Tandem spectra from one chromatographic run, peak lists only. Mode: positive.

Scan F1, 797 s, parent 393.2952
strong (>30%): 149.022 393.296
medium (5-30%): 158.959 173.083 190.026 202.983 226.951 243.933 281.169 293.100 336.047 350.184 391.156 391.313

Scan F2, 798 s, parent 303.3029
strong (>30%): 154.081 168.968 170.090 240.156 287.120 301.131

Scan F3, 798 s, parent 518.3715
strong (>30%): 249.062 270.314 305.131 361.197 362.192 451.379 473.317 474.322 477.334 478.331 479.337
medium (5-30%): 149.039 306.140 311.918

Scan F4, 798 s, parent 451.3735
strong (>30%): 451.374
medium (5-30%): 138.128 200.944 216.915 230.249 282.280 283.281 310.306 381.305 381.902 407.283 413.265 449.258 449.333

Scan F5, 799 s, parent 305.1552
strong (>30%): 305.156
medium (5-30%): 137.136 151.104 175.152 247.903 303.154 303.300

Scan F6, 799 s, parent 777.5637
strong (>30%): 777.571
medium (5-30%): 146.983 150.126 174.955 216.918 226.873 232.914 244.979 264.161 266.271 430.933 503.390 570.855 775.553

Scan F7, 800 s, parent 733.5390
strong (>30%): 733.541
medium (5-30%): 158.969 184.074 200.952 216.927 226.952 244.977 289.002 393.012 590.562 598.797 601.908 730.576 731.579

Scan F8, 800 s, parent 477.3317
strong (>30%): 256.264 475.319 475.382 477.330
medium (5-30%): 135.001 216.933 228.269 242.283 327.154 343.269 364.236 420.274 435.327 438.302

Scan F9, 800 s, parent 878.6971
strong (>30%): 135.004 197.170 226.952 270.980 300.913 370.228 394.888 434.174 469.927 567.351 712.929 735.395 809.895 875.497

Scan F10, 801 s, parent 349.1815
strong (>30%): 349.183
medium (5-30%): 104.004 107.965 129.981 150.127 264.174 264.263 307.892 317.751 337.172 347.193
weak (<5%): 306.128

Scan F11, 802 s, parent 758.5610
strong (>30%): 184.072
medium (5-30%): 146.991 150.125 164.009 166.011 185.072 226.949 259.200 338.968 484.350 526.013 692.904 757.002 757.039

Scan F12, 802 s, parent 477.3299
strong (>30%): 135.000 270.970 475.325 477.330
medium (5-30%): 132.098 150.972 184.884 226.947 272.980 434.350 435.356 474.307 474.498 474.706

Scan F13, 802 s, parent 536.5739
strong (>30%): 536.576
medium (5-30%): 129.985 135.001 200.958 282.281 284.296 285.293 347.233 382.407 495.291
weak (<5%): 226.947 261.956 354.375 512.332

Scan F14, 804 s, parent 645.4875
strong (>30%): 645.486
medium (5-30%): 150.125 158.964 239.179 243.941 326.812 336.295 358.220 383.046 444.871 516.960 601.424 642.394 643.431

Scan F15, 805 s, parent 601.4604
strong (>30%): 601.465
medium (5-30%): 135.002 158.968 200.958 313.212 315.167 315.200 321.987 329.205 362.917 385.106 560.573 598.889 599.468

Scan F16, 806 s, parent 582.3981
strong (>30%): 579.658 582.399
medium (5-30%): 174.048 223.882 226.950 309.000 309.977 362.922 395.213 430.916 447.907 448.926 536.586 579.351

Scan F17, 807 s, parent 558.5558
strong (>30%): 158.965 558.557
medium (5-30%): 107.084 135.002 150.131 200.958 219.093 226.952 289.910 312.322 354.908 446.389 494.318 555.553

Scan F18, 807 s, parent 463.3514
strong (>30%): 461.381 463.354
medium (5-30%): 139.075 158.963 192.915 200.958 233.069 243.936 260.950 270.973 307.167 444.415 460.378 461.339

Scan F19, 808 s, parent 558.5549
strong (>30%): 558.559
medium (5-30%): 135.007 148.956 158.965 286.948 304.802 336.938 339.184 354.892 421.906 489.911 521.300 521.350 556.536

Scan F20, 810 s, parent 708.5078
strong (>30%): 495.265 551.323 663.446 708.510
medium (5-30%): 226.948 260.933 439.205 496.268 501.502 607.400 664.454 665.486 705.489 705.575

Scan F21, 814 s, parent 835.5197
strong (>30%): 173.079
medium (5-30%): 174.082 175.123 184.072 685.436
weak (<5%): 146.981 277.948 447.900 564.407 652.598 654.609 686.439 831.634 835.530

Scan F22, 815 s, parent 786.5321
strong (>30%): 122.096 123.093 124.086 184.072 270.977 786.528
medium (5-30%): 106.064 174.955 226.960 242.925 601.499 663.450 782.557 784.578

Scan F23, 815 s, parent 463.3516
strong (>30%): 463.353
medium (5-30%): 135.000 166.119 200.954 235.204 377.188 394.888 407.380 446.464 459.267 461.351
weak (<5%): 127.039 196.040 256.940

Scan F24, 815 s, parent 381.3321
strong (>30%): 381.334
medium (5-30%): 135.003 158.962 182.043 184.979 204.059 226.954 237.244 243.941 252.022 252.873 266.083 315.075
weak (<5%): 307.763

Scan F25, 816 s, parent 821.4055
strong (>30%): 161.106 164.144 685.431 686.434
medium (5-30%): 153.142 158.095 227.951 262.079 303.231 485.293 687.446 691.785 753.435 817.643

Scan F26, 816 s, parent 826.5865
strong (>30%): 164.144
medium (5-30%): 146.083 158.962 161.107 162.108 165.146 226.951 264.267 282.282 630.622 648.628 685.445 686.447 810.679

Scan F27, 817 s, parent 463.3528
strong (>30%): 463.354
medium (5-30%): 188.963 200.958 226.960 241.998 260.943 264.278 326.355 354.211 445.355 445.855 452.798 461.265 461.346

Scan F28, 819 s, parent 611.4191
strong (>30%): 611.421
medium (5-30%): 134.999 158.964 200.948 255.220 260.943 270.982 406.957 472.894 474.940 541.875 569.350 570.389 609.383

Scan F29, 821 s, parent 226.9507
strong (>30%): 95.085 98.105 111.078 114.954 158.962 184.098 198.116 199.126 208.165 210.120 211.119 212.129 225.129 225.221

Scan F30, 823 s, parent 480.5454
strong (>30%): 480.549
medium (5-30%): 256.262 257.266 271.316 441.301
weak (<5%): 116.103 140.143 165.125 175.954 216.922 256.298 270.281 396.417 410.855

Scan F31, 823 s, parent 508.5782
strong (>30%): 508.582
medium (5-30%): 138.096 242.283 247.133 256.264 270.317 273.211 380.978 441.294 464.528 473.415 481.229 505.465 506.541

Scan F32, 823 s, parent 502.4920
strong (>30%): 461.343 463.351 502.496
medium (5-30%): 107.963 134.999 197.985 436.972 459.317 462.335 464.359 465.371 500.243 500.351 500.537

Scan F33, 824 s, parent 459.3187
strong (>30%): 124.071 184.979 218.919 225.123 255.927 300.285 326.895 401.389 440.353 454.847 456.389 457.315 457.373 457.456

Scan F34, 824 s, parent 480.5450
strong (>30%): 480.549
medium (5-30%): 228.236 242.285 256.263
weak (<5%): 107.965 115.138 150.135 207.092 270.313 285.285 301.141 312.324 478.328 478.530

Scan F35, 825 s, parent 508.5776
strong (>30%): 508.581
medium (5-30%): 226.957 256.264 256.296 265.950 286.302 352.919 375.851 393.877 464.357 465.355 492.351 506.519 506.566

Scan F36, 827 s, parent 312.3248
strong (>30%): 312.329
medium (5-30%): 97.098 129.984 158.964 159.097 177.020 201.916 226.955 268.299 281.126 294.311 296.124 310.135 310.160

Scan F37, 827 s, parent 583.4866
strong (>30%): 583.490
medium (5-30%): 135.000 150.125 244.986 277.186 283.263 362.932 448.941 493.151 536.583 539.327 562.367 581.354 581.664

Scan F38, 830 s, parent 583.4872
strong (>30%): 583.491
medium (5-30%): 135.003 173.075 179.035 226.952 243.937 283.250 310.223 336.949 362.926 447.897 448.944 536.577 580.663

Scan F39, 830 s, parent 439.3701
strong (>30%): 439.376
medium (5-30%): 133.014 150.132 193.150 206.043 216.918 219.182 225.254 226.954 372.967 396.999 421.332 437.190 437.353

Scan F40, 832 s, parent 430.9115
strong (>30%): 226.950
medium (5-30%): 128.951 150.135 158.962 228.946 248.898 260.946 294.938 362.927 365.027 390.385 428.227 428.392 429.354

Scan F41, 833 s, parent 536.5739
strong (>30%): 536.575
medium (5-30%): 129.988 260.943 265.964 284.295 285.297
weak (<5%): 228.242 240.267 268.957 329.946 365.213 382.416 459.399 533.368

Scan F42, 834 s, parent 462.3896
strong (>30%): 226.949 462.387
medium (5-30%): 134.998 158.964 173.080 195.061 239.958 260.959 270.977 419.345 424.455 431.239 434.240 459.344

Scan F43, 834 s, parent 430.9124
strong (>30%): 158.963 226.950
medium (5-30%): 177.046 189.160 227.949 291.222 294.934 332.140 365.148 385.352 390.377 413.193 429.269 429.321

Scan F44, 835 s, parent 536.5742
strong (>30%): 536.578
medium (5-30%): 284.295 285.298 534.563
weak (<5%): 116.105 135.002 158.957 200.950 256.264 264.273 420.805 519.457 521.515 533.383

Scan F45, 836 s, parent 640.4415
strong (>30%): 226.947 640.444
medium (5-30%): 158.962 233.912 241.274 283.263 297.979 341.175 365.328 505.860 505.892 597.475 599.469 637.467

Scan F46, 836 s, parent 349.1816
strong (>30%): 349.184
medium (5-30%): 119.075 164.152 238.952 259.139 347.212
weak (<5%): 172.879 344.114 347.100 347.245 347.345

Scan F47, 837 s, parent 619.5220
strong (>30%): 200.956 218.107 289.935 315.005 333.948 391.975 415.976 455.990 540.009 540.044 558.014 617.459 617.589 619.518

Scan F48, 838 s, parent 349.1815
strong (>30%): 349.184
medium (5-30%): 49.920 134.998 164.142 216.922 218.046 347.008 347.178 347.263 347.330
weak (<5%): 345.393

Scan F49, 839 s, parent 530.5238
strong (>30%): 226.953 530.528
medium (5-30%): 135.004 158.967 227.947 243.946 268.116 285.965 326.895 329.249 396.947 487.180 491.358 528.553

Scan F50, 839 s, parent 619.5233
strong (>30%): 331.953 558.019 617.404 617.450 619.531
medium (5-30%): 249.897 341.215 393.977 415.970 455.994 456.998 466.529 477.980 488.512

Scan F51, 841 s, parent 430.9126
strong (>30%): 158.966 226.951
medium (5-30%): 134.998 182.890 185.098 213.159 222.972 226.991 227.955 245.156 362.935 373.348 429.265 429.324

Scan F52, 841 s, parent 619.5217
strong (>30%): 150.133 329.952 413.972 475.994 477.988 540.005 617.447 617.509 619.524
medium (5-30%): 191.976 202.969 287.957 304.976 540.065

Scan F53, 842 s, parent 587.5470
strong (>30%): 585.471 587.548
medium (5-30%): 135.003 150.127 216.923 244.976 254.940 262.224 282.318 317.003 336.208 352.891 560.074 584.868

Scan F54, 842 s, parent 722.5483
strong (>30%): 150.126 685.441 722.549
medium (5-30%): 90.973 132.982 135.001 158.964 173.075 226.952 270.975 395.292 438.893 450.983 719.469

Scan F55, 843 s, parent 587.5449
strong (>30%): 587.547
medium (5-30%): 135.002 136.110 250.879 277.142 315.013 325.209 381.961 420.181 430.912 553.448 585.253 585.409 585.466

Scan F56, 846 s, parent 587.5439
strong (>30%): 587.547
medium (5-30%): 135.002 451.837 584.456 585.474
weak (<5%): 150.130 173.077 270.978 283.211 287.245 299.155 313.023 320.147 382.972

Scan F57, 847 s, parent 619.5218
strong (>30%): 125.987 134.999 191.103 206.978 267.204 393.967 413.974 477.985 540.005 554.942 616.298 616.445 617.508 619.527

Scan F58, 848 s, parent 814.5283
strong (>30%): 150.127 151.127 814.531
medium (5-30%): 122.095 135.104 158.961 226.952 270.978 303.189 380.752 474.953 678.902 807.088 812.609

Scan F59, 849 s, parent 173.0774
strong (>30%): 173.079
medium (5-30%): 117.059 119.066 120.078 131.066 135.107 146.099 148.979 150.977 152.060 158.095 159.102 160.105 160.975

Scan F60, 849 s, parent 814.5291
strong (>30%): 150.127 814.541
medium (5-30%): 135.102 138.119 158.967 184.074 200.954 245.004 265.960 270.975 312.027 336.924 676.646 688.614

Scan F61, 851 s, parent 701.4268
strong (>30%): 701.431
medium (5-30%): 93.074 150.125 184.075 200.953 206.020 226.955 335.224 338.921 363.929 447.929 498.903 664.449 675.948

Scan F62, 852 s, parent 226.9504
strong (>30%): 111.114 130.063 139.980 152.104 158.963 166.165 169.087 169.108 184.200 210.114 211.125
medium (5-30%): 126.968 168.144 225.141

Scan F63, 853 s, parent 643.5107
strong (>30%): 643.508
medium (5-30%): 135.005 135.095 200.953 226.958 341.219 359.214 369.199 404.938 464.254 508.929 639.463 640.591 641.557

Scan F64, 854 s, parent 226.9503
strong (>30%): 90.979 111.082 111.117 112.079 123.113 128.141 142.155 149.132 158.962 167.062 170.155 210.112 212.141 225.138

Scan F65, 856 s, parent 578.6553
strong (>30%): 578.658
medium (5-30%): 131.055 158.963 182.121 202.986 241.277 287.178 317.170 330.311 362.924 408.941 576.466 576.504 576.650

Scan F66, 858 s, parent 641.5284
strong (>30%): 283.265 641.531
medium (5-30%): 200.950 217.106 255.238 270.975 311.292 336.929 355.966 395.106 599.483 600.493 638.606 639.510

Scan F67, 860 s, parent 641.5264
strong (>30%): 641.533
medium (5-30%): 130.161 158.962 265.966 283.257 312.975 325.170 341.200 356.950 358.212 369.884 489.410 599.482 639.411

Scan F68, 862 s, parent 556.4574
strong (>30%): 158.963 508.548 554.560 556.464
medium (5-30%): 129.990 148.986 200.947 216.919 265.960 284.914 352.811 553.634 554.409 554.520

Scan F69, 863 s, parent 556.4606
strong (>30%): 158.959 352.897 553.617 554.597 556.464
medium (5-30%): 164.007 217.106 219.099 294.933 420.884 550.671 552.709 553.647 554.271

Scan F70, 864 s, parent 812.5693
strong (>30%): 150.128
medium (5-30%): 135.000 135.105 135.123 151.132 158.963 217.103 226.952 270.972 300.903 437.186 498.922 566.892 793.487

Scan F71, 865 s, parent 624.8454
strong (>30%): 622.032
medium (5-30%): 90.980 226.951 270.981 325.174 352.895 354.900 362.924 413.972 477.993 539.999 541.011 558.005 623.036

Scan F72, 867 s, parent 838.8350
strong (>30%): 226.949 270.971
medium (5-30%): 135.003 150.131 158.965 173.075 217.107 298.040 334.873 362.929 430.922 566.890 567.023 776.545

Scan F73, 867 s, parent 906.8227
strong (>30%): 226.951
medium (5-30%): 158.966 255.948 270.980 302.209 311.923 338.972 362.922 380.954 510.955 634.871 750.993 838.928 903.710

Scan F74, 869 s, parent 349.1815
strong (>30%): 349.182
medium (5-30%): 92.060 166.160 228.032 242.047
weak (<5%): 226.957 347.144

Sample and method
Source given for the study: mixed oral bacterial isolates
Instrument: maXis
Preparation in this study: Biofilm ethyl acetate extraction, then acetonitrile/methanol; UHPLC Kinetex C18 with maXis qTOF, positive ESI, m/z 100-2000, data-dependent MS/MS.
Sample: material: biofilm extract
Data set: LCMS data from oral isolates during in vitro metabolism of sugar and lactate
